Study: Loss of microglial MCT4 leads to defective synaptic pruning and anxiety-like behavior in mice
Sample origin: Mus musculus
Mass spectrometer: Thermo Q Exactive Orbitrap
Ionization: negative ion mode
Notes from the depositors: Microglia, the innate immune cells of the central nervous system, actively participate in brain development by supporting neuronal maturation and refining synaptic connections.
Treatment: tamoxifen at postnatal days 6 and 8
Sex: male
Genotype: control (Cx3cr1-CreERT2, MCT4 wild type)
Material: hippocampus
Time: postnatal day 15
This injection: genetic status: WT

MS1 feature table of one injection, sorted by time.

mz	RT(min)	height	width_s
121.028	3.03	4.9e4	8
552.273	3.03	2.9e4	7
392.283	3.03	2.8e4	34
105.959	3.03	1.6e4	57
125.899	3.03	1.4e4	6
390.285	3.03	1.2e4	15
116.931	3.03	1.0e4	13
279.233	3.03	7.9e3	17
704.568	3.03	7.7e3	11
273.134	3.03	6.9e3	37
485.271	3.03	6.6e3	14
241.108	3.03	6.2e3	15
342.175	3.03	5.7e3	4
207.011	3.03	5.7e3	6
157.086	3.03	5.7e3	6
722.512	3.03	5.3e3	7
243.123	3.03	5.2e3	5
579.357	3.04	8.7e3	14
776.548	3.04	6.2e3	12
769.548	3.04	5.7e3	5
367.215	3.04	4.6e3	4
219.175	3.04	3.8e3	2
269.248	3.06	1.0e5	2
125.023	3.06	6.6e3	4
112.987	3.06	8.3e3	39
136.990	3.06	6.6e3	12
161.912	3.06	6.4e3	12
104.024	3.07	1.1e5	2
69.008	3.07	9.9e4	2
100.998	3.07	9.6e4	2
118.003	3.07	9.2e4	2
94.003	3.07	8.4e4	2
66.008	3.07	7.1e4	2
80.000	3.07	7.0e4	2
132.019	3.07	6.7e4	2
97.003	3.07	6.6e4	2
133.014	3.07	6.4e4	2
102.008	3.07	6.1e4	2
123.030	3.07	4.9e4	2
107.011	3.07	4.6e4	2
109.003	3.07	4.3e4	3
103.016	3.07	3.9e4	2
163.025	3.07	3.8e4	2
121.998	3.07	3.7e4	2
98.023	3.07	3.5e4	2
121.014	3.07	3.2e4	3
133.998	3.07	2.7e4	2
136.014	3.07	2.7e4	2
98.034	3.07	2.3e4	2
151.025	3.07	1.9e4	1
132.030	3.07	1.7e4	3
75.007	3.07	1.7e4	2
115.013	3.07	1.7e4	6
96.019	3.07	1.7e4	2
77.013	3.07	1.4e4	2
121.022	3.07	1.2e4	2
641.569	3.07	1.2e4	28
166.015	3.07	9.9e3	4
155.022	3.07	9.6e3	4
126.030	3.07	9.1e3	5
204.052	3.07	8.8e3	3
113.034	3.07	8.4e3	8
202.036	3.07	8.3e3	3
123.038	3.07	8.3e3	2
590.338	3.07	8.3e3	11
100.002	3.07	7.7e3	6
213.015	3.07	7.5e3	38
226.084	3.07	7.4e3	9
724.528	3.07	7.2e3	7
393.312	3.07	6.9e3	11
213.149	3.07	6.1e3	9
173.065	3.07	5.9e3	4
309.174	3.07	5.6e3	6
194.046	3.08	9.5e3	4
547.421	3.08	9.4e3	39
145.038	3.08	5.8e3	3
156.000	3.08	5.4e3	12
403.288	3.09	4.9e3	3
125.899	3.11	1.0e4	3
135.970	3.12	3.2e4	45
103.015	3.12	1.9e4	2
266.151	3.12	1.6e4	39
152.001	3.12	1.3e4	17
791.540	3.12	1.1e4	11
229.108	3.12	1.1e4	14
172.957	3.12	7.4e3	7
213.077	3.12	7.2e3	13
298.156	3.12	7.1e3	5
407.265	3.12	7.0e3	3
513.356	3.12	6.6e3	5
701.539	3.12	6.5e3	5
85.028	3.12	6.4e3	16
221.103	3.12	6.2e3	3
524.278	3.12	5.8e3	4
112.014	3.12	5.2e3	5
393.277	3.13	8.7e4	2
121.028	3.13	5.5e4	6
772.528	3.13	5.0e4	34
333.280	3.13	4.5e4	2
587.339	3.13	3.9e4	15
